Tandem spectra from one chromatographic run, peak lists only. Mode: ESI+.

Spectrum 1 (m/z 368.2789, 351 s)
m/e: 87.034,120.089,137.060,147.112,151.071,224.048,233.121,248.998,250.259,250.982,298.928,308.134,308.257,317.011,328.109,329.196,366.278,368.280
rel_int: 163,130,193,137,115,130,156,148,122,156,200,163,119,133,119,130,130,1000

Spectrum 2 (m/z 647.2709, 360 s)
m/e: 119.075,189.098,205.092,211.119,212.127,240.124,245.106,255.108,257.123,284.111,286.132,299.139,300.137,301.115,326.124,327.131,441.167,647.271
rel_int: 148,130,100,102,165,142,94,146,112,126,118,910,144,124,112,124,211,1000

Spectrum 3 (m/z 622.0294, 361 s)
m/e: 149.125,151.086,184.969,210.924,227.926,245.935,254.924,311.940,333.950,360.212,373.958,403.245,455.983,477.985,486.592,540.006,558.014,622.031
rel_int: 30,62,34,35,46,34,51,39,70,32,52,33,30,35,46,151,56,1000

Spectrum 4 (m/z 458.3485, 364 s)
m/e: 83.086,85.027,121.099,122.104,171.096,205.102,205.144,238.154,251.234,256.947,308.007,315.258,321.218,353.263,405.282,415.168,456.360,458.350
rel_int: 22,156,28,22,23,29,23,23,25,23,30,67,23,41,26,31,23,1000

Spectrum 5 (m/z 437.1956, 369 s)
m/e: 86.097,93.070,131.048,149.074,176.035,181.051,199.147,230.951,231.135,239.068,255.131,303.120,316.957,352.907,404.225,435.202,435.261,437.197
rel_int: 85,101,68,91,72,99,68,105,68,66,66,83,66,107,66,83,134,1000

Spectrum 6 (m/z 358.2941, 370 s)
m/e: 84.079,85.029,120.988,123.118,125.986,156.042,184.178,187.150,191.974,197.032,199.116,237.021,245.021,269.148,299.222,324.074,339.237,358.298
rel_int: 51,386,57,97,52,43,50,67,52,53,44,45,51,43,114,40,38,1000

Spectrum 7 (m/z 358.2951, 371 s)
m/e: 85.027,86.031,135.081,147.115,149.018,167.111,171.083,178.054,189.163,281.078,290.204,295.189,299.223,300.210,322.383,323.113,350.918,358.300
rel_int: 778,207,207,650,172,177,246,182,172,222,212,167,197,187,167,217,172,1000

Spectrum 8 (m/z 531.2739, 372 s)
m/e: 111.042,118.085,119.085,120.089,129.058,133.064,135.082,263.132,264.134,307.117,397.203,411.171,415.214,531.276
rel_int: 60,43,1000,68,40,185,66,85,31,35,28,24,28,112

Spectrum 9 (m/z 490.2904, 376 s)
m/e: 95.083,98.970,117.093,121.090,146.980,147.988,184.071,185.078,215.141,216.137,262.064,285.239,286.242,376.169,383.030,431.220,440.946,490.298
rel_int: 168,137,151,205,517,151,154,212,151,178,154,589,182,168,168,164,182,1000

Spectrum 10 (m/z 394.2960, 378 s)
m/e: 85.026,86.030,91.050,97.061,109.074,117.065,124.087,134.107,149.099,157.050,179.056,191.184,234.193,298.925,331.166,392.189,392.259,394.296
rel_int: 83,75,73,89,69,75,67,81,69,75,87,128,101,73,69,89,108,1000

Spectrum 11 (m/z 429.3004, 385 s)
m/e: 95.084,107.053,124.117,163.109,175.132,187.149,239.183,256.309,264.192,285.263,300.907,319.187,330.251,334.224,339.231,357.231,369.908,389.124
rel_int: 1000,536,638,449,638,493,594,623,493,507,536,522,464,536,435,507,478,522

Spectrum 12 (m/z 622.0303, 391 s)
m/e: 89.061,103.074,125.992,133.089,147.103,164.964,227.924,228.906,243.940,247.933,269.937,289.941,373.962,393.973,475.992,540.000,541.005,622.028
rel_int: 52,33,33,36,61,36,46,40,54,46,47,48,54,43,35,77,35,1000

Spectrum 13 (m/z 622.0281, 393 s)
m/e: 103.075,125.991,184.075,290.930,292.923,309.951,321.200,331.955,349.961,352.938,391.971,413.978,415.973,455.975,478.002,540.003,558.013,622.031
rel_int: 65,68,48,82,50,63,42,60,37,40,46,42,42,43,57,140,39,1000

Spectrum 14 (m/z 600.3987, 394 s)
m/e: 89.059,103.071,107.068,117.088,119.094,141.097,177.110,194.108,224.134,249.170,272.243,297.123,301.965,427.147,481.225,597.893,598.245,598.274
rel_int: 1000,325,317,366,366,398,504,333,350,406,374,455,415,333,488,642,374,350

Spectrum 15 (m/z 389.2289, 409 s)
m/e: 86.095,107.051,149.025,155.081,167.107,180.888,187.005,190.957,209.137,224.100,254.927,261.219,299.946,323.118,349.245,355.193,387.202,389.226
rel_int: 85,78,87,89,80,85,96,87,71,73,76,76,76,94,94,78,156,1000

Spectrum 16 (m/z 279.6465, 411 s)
m/e: 86.095,104.106,112.990,118.917,124.999,136.931,139.007,139.028,154.941,162.945,180.958,181.029,184.072,192.951,198.970,216.983,228.977,240.097
rel_int: 165,273,304,198,389,116,86,95,140,85,145,141,973,87,141,100,94,1000

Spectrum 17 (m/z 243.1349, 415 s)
m/e: 135.970,144.989,156.977,162.131,213.159,214.100,218.172,225.114,229.135,240.742,241.123,243.135
rel_int: 31,45,32,35,51,55,20,59,35,23,41,1000

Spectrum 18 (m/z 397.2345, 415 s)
m/e: 81.073,85.027,91.052,129.102,148.045,157.107,167.001,175.149,177.158,184.067,259.176,288.976,292.147,317.244,330.213,340.112,349.101,397.234
rel_int: 58,76,72,60,53,68,59,55,53,137,56,55,79,73,78,65,58,1000

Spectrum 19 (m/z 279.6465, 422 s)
m/e: 86.095,104.106,112.990,118.919,124.999,131.000,136.931,139.029,162.946,180.955,181.027,184.073,185.077,192.956,210.966,240.099,258.041,271.139
rel_int: 278,376,334,373,244,176,238,149,276,308,79,1000,71,148,136,245,79,105

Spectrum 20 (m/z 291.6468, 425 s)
m/e: 104.107,131.004,139.029,154.944,162.947,169.019,181.050,184.071,187.018,203.024,208.012,223.169,231.969,240.029,250.188,250.972,251.203,281.109
rel_int: 545,940,485,500,576,409,742,1000,606,515,561,470,440,394,485,424,455,530

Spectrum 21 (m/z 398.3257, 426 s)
m/e: 85.027,86.035,86.100,111.115,125.096,129.072,145.106,149.063,149.125,157.055,158.078,175.099,182.106,184.078,267.131,337.166,339.259,398.328
rel_int: 384,31,31,39,29,26,31,29,24,24,29,31,25,42,25,40,30,1000

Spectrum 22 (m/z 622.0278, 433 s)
m/e: 103.074,104.108,123.994,125.991,201.107,209.158,240.100,245.934,251.149,265.938,374.233,448.759,540.002,558.011,559.037,566.232,602.260,622.029
rel_int: 65,68,41,70,40,41,55,113,44,49,54,44,87,71,45,41,43,1000

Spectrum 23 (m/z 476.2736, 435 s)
m/e: 104.104,149.094,161.121,180.108,199.152,219.150,258.109,259.095,275.217,304.666,313.271,374.890,383.673,417.262,433.237,434.234,461.329,476.275
rel_int: 88,99,99,99,79,82,79,92,84,137,290,90,82,94,391,129,114,1000

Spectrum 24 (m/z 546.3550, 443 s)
m/e: 86.095,104.106,105.109,121.099,124.999,146.981,184.073,185.075,339.287,340.293,363.297,485.264,486.265,528.345,544.250,544.336,546.356
rel_int: 88,400,21,23,94,288,991,59,189,60,21,148,61,69,20,880,1000

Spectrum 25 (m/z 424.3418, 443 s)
m/e: 81.067,85.027,86.031,95.087,107.085,125.132,130.933,144.100,149.130,173.136,175.149,211.165,255.118,277.113,365.279,367.194,371.267,424.343
rel_int: 11,220,13,16,10,10,11,10,15,13,13,10,18,12,16,32,10,1000

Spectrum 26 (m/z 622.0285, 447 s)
m/e: 184.074,210.921,227.925,232.920,247.931,281.173,308.937,331.956,363.287,416.967,441.234,455.986,477.987,494.000,539.997,542.321,558.013,622.029
rel_int: 86,66,129,65,72,68,80,65,62,78,95,61,168,65,234,117,143,1000

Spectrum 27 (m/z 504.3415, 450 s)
m/e: 83.083,86.095,104.108,105.112,140.069,184.069,212.050,311.256,426.747,445.270,446.274,447.273,459.254,464.358,501.332,502.295,502.363,504.343
rel_int: 26,33,263,23,22,22,22,23,23,620,212,51,38,22,68,43,40,1000

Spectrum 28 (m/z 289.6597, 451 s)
m/e: 93.070,95.087,104.106,105.108,118.918,126.003,130.995,184.074,196.926,228.987,237.997,240.099,256.005,258.023,261.153,268.855,270.967,279.169
rel_int: 192,166,550,192,340,170,177,1000,188,203,273,594,524,170,210,181,199,196

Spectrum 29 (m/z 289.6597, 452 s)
m/e: 86.095,95.085,104.105,112.993,124.998,135.118,136.928,181.014,184.072,185.077,188.923,196.929,223.952,231.927,240.104,256.004,274.014,280.130
rel_int: 278,311,615,195,210,207,281,163,671,219,204,201,151,246,1000,334,157,231

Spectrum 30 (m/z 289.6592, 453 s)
m/e: 86.095,104.105,125.000,131.007,136.907,184.074,190.916,195.930,226.942,237.991,240.003,240.100,256.020,257.146,261.134,272.992,277.145,281.156
rel_int: 447,400,294,196,200,1000,204,183,196,421,221,779,357,192,217,226,255,289

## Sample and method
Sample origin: Homo sapiens
Acquired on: maXis 4G
Preparation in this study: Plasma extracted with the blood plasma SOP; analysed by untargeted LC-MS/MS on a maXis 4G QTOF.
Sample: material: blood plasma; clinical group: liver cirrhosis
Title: Nobel twin study blood plasma
Tags: blood, serum, twins, NAFLD, Cirrhosis
Accession: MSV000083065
